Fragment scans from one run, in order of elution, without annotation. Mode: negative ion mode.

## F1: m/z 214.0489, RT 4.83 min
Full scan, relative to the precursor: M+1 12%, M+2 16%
Product m/z	59.016	116.074
relative abundance	455	10000

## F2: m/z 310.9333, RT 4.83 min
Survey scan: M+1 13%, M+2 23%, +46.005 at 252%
Product m/z	59.010	116.072
relative abundance	1134	10000

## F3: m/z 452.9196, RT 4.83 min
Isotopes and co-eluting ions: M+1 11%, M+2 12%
Product m/z	59.015	156.991	158.990
relative abundance	8530	10000	2471

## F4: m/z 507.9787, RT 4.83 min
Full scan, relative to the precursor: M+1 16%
Product m/z	59.016	116.072	128.032	156.989	157.991	158.985	160.060	214.049
relative abundance	2074	10000	1022	4458	1079	756	603	7935

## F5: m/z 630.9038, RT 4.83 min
Product m/z	59.015	116.069	141.016	156.991	214.047	238.996	336.978
relative abundance	699	1619	10000	5576	988	4382	1913

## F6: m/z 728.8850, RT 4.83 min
Product m/z	59.016	141.016	142.022	156.989	238.990	239.997	254.969	336.968	352.944	434.943
relative abundance	488	7412	488	5649	6719	488	2217	10000	2766	2333

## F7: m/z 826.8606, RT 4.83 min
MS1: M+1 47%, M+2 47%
Product m/z	141.018	156.991	238.996	254.967	336.963	352.941	434.946	450.921	532.915	630.877
relative abundance	3953	3733	4253	1691	10000	4526	8506	1398	2262	473

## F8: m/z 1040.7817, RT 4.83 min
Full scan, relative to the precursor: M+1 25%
Product m/z	59.014	156.993	238.996	254.967	336.965	352.941	354.940	434.940	450.909	451.918	452.913	548.895	549.887	550.889	646.866	647.864	648.873	686.823	744.845	746.845	784.793	844.831
relative abundance	523	3174	1039	872	1255	7783	3376	1820	8613	698	7471	8945	698	10000	5156	872	9780	698	1542	5479	698	1126

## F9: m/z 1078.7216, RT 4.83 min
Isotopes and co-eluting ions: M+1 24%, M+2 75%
Product m/z	254.960	352.941	354.945	450.912	452.919	490.868	548.895	550.895	588.841	646.866	648.858	686.808	687.806	784.789	785.778	882.765	883.763	980.754
relative abundance	534	1516	534	1753	712	712	889	889	2935	534	889	8853	534	10000	712	2817	534	534

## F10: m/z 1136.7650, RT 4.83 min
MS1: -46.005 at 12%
Product m/z	156.991	352.944	450.918	548.889	646.870	744.845	745.850	842.823	940.792	940.822
relative abundance	768	2754	4014	6436	9629	10000	480	3628	1196	1729

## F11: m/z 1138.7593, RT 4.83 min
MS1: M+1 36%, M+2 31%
Product m/z	156.994	254.964	352.946	353.942	354.940	450.912	452.913	548.898	549.893	550.885	646.863	647.867	648.873	744.857	746.852	784.789	842.827	842.859	844.823	940.813	942.771	942.797
relative abundance	1167	428	4026	428	712	5884	1469	4443	570	3352	10000	570	5312	3730	5908	570	2515	706	4087	712	709	882

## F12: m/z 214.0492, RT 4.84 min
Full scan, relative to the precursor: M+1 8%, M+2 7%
Product m/z	116.074
relative abundance	10000

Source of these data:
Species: Homo sapiens
MS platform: ABI Sciex 6600 TripleTOF
Strain: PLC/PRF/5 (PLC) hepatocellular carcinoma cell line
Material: Cultured cells
Genotype: circLARP2 knockout
Run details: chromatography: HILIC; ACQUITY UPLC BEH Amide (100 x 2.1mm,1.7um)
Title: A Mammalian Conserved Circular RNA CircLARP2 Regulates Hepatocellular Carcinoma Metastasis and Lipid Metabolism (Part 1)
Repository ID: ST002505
